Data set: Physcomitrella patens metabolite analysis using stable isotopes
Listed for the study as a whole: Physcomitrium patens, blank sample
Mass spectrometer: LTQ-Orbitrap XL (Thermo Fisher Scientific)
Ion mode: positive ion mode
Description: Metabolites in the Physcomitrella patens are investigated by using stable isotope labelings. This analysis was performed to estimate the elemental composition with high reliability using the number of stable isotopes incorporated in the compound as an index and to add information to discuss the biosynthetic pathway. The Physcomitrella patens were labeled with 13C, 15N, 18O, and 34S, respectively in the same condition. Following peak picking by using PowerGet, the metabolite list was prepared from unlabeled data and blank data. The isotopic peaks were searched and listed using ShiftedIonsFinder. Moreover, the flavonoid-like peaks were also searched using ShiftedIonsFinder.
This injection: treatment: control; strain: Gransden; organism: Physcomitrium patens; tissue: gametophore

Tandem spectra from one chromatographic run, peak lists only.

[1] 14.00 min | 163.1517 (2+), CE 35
Peak m/z     abundance
58.188       345
59.197       531
60.244       165
133.812      52
182.350      74
211.218      55
224.226      724
252.214      999
253.279      53
266.230      340
267.182      150

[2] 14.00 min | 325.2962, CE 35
Peak m/z     abundance
210.222      322
238.259      87
266.238      999

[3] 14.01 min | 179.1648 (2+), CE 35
Peak m/z     abundance
149.700      87
170.807      999
269.107      116
286.281      106

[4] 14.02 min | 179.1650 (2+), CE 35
Peak m/z     abundance
149.799      104
170.787      999
269.103      147
286.269      124

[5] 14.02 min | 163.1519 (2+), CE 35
Peak m/z     abundance
58.176       361
59.193       510
60.168       189
133.730      59
182.232      90
224.216      646
252.203      999
266.277      334
267.107      105

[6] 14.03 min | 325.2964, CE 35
Peak m/z     abundance
210.223      327
266.193      999

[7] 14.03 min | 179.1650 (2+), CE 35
Peak m/z     abundance
149.809      102
170.775      999
269.125      135
286.251      107

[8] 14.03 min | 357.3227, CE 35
Peak m/z     abundance
182.056      87
210.054      97
211.161      50
227.139      49
241.291      999
269.185      622
281.343      72
298.250      975

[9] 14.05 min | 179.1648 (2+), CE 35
Peak m/z     abundance
149.791      131
170.819      999
269.150      148
286.267      127

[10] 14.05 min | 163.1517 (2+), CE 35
Peak m/z     abundance
58.168       326
59.189       530
60.190       180
133.728      51
182.283      94
210.335      45
211.314      40
224.224      707
252.195      999
253.197      75
266.203      361
267.181      118
268.320      40

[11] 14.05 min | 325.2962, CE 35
Peak m/z     abundance
210.210      327
238.295      90
266.168      999

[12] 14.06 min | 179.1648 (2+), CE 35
Peak m/z     abundance
149.696      86
170.804      999
269.152      124
286.272      97

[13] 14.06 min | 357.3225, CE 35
Peak m/z     abundance
182.109      86
210.232      80
212.210      50
227.149      51
241.207      999
269.114      577
281.316      68
298.221      899

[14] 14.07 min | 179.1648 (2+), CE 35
Peak m/z     abundance
149.765      108
170.807      999
269.119      157
286.294      124

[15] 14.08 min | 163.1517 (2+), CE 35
Peak m/z     abundance
58.181       337
59.209       484
60.197       172
133.668      70
182.262      71
211.248      43
224.266      669
252.265      999
253.256      74
266.277      337
267.196      139

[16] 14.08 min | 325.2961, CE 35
Peak m/z     abundance
210.226      314
238.271      93
266.202      999

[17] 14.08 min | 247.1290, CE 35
Peak m/z     abundance
118.070      999
184.146      64
229.126      90
230.110      404

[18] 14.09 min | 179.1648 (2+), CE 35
Peak m/z     abundance
149.763      95
170.795      999
269.154      126
286.243      109

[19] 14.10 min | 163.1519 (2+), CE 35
Peak m/z     abundance
58.157       401
59.181       543
60.198       248
107.121      67
133.747      46
182.118      82
210.283      51
211.293      41
224.181      699
225.309      91
252.193      999
253.327      148
266.270      309
267.241      171
268.350      60

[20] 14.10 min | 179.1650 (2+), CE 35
Peak m/z     abundance
149.738      91
170.674      999
269.131      151
286.328      118

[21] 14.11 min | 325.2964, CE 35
Peak m/z     abundance
210.170      333
238.233      96
266.213      999

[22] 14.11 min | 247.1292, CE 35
Peak m/z     abundance
118.134      999
184.218      63
229.071      79
230.141      424

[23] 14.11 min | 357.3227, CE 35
Peak m/z     abundance
182.151      74
210.190      58
212.250      42
227.127      43
241.265      999
269.165      581
281.272      77
298.260      793

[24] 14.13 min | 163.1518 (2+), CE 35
Peak m/z     abundance
58.172       441
59.196       660
60.191       216
107.071      92
133.831      58
182.303      100
211.173      52
224.221      718
225.257      100
252.198      999
253.241      166
266.228      325
267.227      180
268.348      60

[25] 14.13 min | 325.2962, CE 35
Peak m/z     abundance
210.220      330
238.277      92
266.198      999

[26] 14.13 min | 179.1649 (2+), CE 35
Peak m/z     abundance
149.662      59
170.819      999
269.148      91
286.269      76

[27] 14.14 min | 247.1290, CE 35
Peak m/z     abundance
118.072      999
184.189      59
229.152      94
230.116      374

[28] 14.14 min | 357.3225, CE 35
Peak m/z     abundance
182.105      62
210.124      45
227.083      49
241.278      999
269.169      562
281.236      74
298.265      733

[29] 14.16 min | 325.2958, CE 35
Peak m/z     abundance
210.217      356
238.243      91
266.217      999
267.196      102

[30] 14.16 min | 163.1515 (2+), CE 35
Peak m/z     abundance
58.159       403
59.178       540
60.166       183
133.652      64
182.187      96
211.233      44
224.191      746
225.281      46
252.226      999
253.249      102
266.204      340
267.149      161
268.216      43
